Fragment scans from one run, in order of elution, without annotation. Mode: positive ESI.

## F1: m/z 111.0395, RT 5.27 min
79.0183,93.9 / 86.9979,72.7 / 95.0166,59.1 / 99.0138,100.0

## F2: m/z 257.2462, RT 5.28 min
101.0609,37.3 / 115.9068,4.8 / 125.9812,38.1 / 131.1155,42.1 / 133.0003,45.2 / 183.1015,34.9 / 198.0025,45.2 / 207.8513,40.5 / 227.0121,39.7 / 234.0538,45.2 / 239.1267,44.4 / 239.1513,35.7 / 257.2448,100.0

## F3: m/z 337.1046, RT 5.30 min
157.0443,32.7 / 157.0817,23.1 / 203.0215,30.1 / 213.0101,48.7 / 239.1695,42.3 / 240.2406,34.0 / 243.2171,34.0 / 258.2529,28.2 / 262.0654,21.8 / 279.1437,22.4 / 280.0213,26.3 / 319.1723,31.4 / 321.1216,26.3 / 335.1799,16.7 / 335.2236,34.0 / 337.1043,100.0

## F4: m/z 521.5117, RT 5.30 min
225.1825,46.3 / 227.1707,71.1 / 246.9299,30.6 / 275.9279,42.1 / 300.9505,29.8 / 305.9962,43.8 / 340.2140,36.4 / 359.0662,45.5 / 359.2508,31.4 / 375.0197,37.2 / 380.2660,31.4 / 381.1581,29.8 / 462.8322,38.8 / 477.3357,37.2 / 498.4868,100.0 / 504.1396,31.4 / 507.4795,40.5 / 516.5119,39.7

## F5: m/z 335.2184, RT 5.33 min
95.0825,51.3 / 99.9885,76.9 / 100.1118,42.3 / 125.0569,83.3 / 133.0873,52.6 / 150.0610,52.6 / 151.0978,89.7 / 227.1588,100.0 / 261.1844,51.3 / 295.1641,39.7 / 299.8962,50.0 / 302.0897,38.5 / 313.2090,84.6 / 319.1938,64.1 / 319.2897,65.4 / 320.2922,50.0 / 333.6531,46.1 / 335.2164,87.2

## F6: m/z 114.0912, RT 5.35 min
110.0853,19.0 / 114.0923,100.0

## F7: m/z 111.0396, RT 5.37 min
79.0148,35.3 / 87.0048,31.4 / 88.0234,38.2 / 91.0268,27.5 / 96.0094,35.7 / 97.0260,100.0 / 99.0132,40.1 / 102.0325,30.9

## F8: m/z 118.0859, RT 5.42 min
117.0117,21.0 / 118.0857,100.0

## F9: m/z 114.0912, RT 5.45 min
106.5043,10.9 / 114.0928,100.0

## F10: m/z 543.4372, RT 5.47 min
111.1181,28.0 / 130.0841,29.6 / 155.9775,31.7 / 214.9353,35.5 / 239.1666,32.8 / 321.2703,26.9 / 326.9692,31.7 / 339.2901,28.0 / 410.3300,75.3 / 411.3268,29.0 / 424.6904,30.6 / 458.0718,31.7 / 462.4904,28.5 / 497.4135,29.0 / 498.4901,51.6 / 508.0039,26.3 / 526.4998,26.3 / 543.4360,100.0

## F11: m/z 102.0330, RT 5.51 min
79.0201,12.3 / 88.0209,100.0 / 98.0440,13.2

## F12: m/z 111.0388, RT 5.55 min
74.9320,46.4 / 79.0156,53.6 / 86.9982,51.8 / 88.0232,100.0 / 88.9523,42.8 / 89.8961,34.8 / 90.0073,56.2 / 92.9487,51.8 / 97.0251,60.7 / 98.0381,66.1 / 99.0129,57.1 / 102.9422,5.4 / 109.0241,34.8

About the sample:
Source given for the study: Homo sapiens
Acquired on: maXis
Study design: Personal beauty products brought in by volunteers were analysed by LC-MS/MS to catalogue ingredients that later appear on skin. The products were sampled before the study (T0) and when volunteers returned to their normal routine (weeks 7-9). Each run is one product from one volunteer.
Material: personal beauty product
Method: UPLC-Q-TOF maXis positive mode
Dataset: Personal Beauty products used during T0 and T7-T9
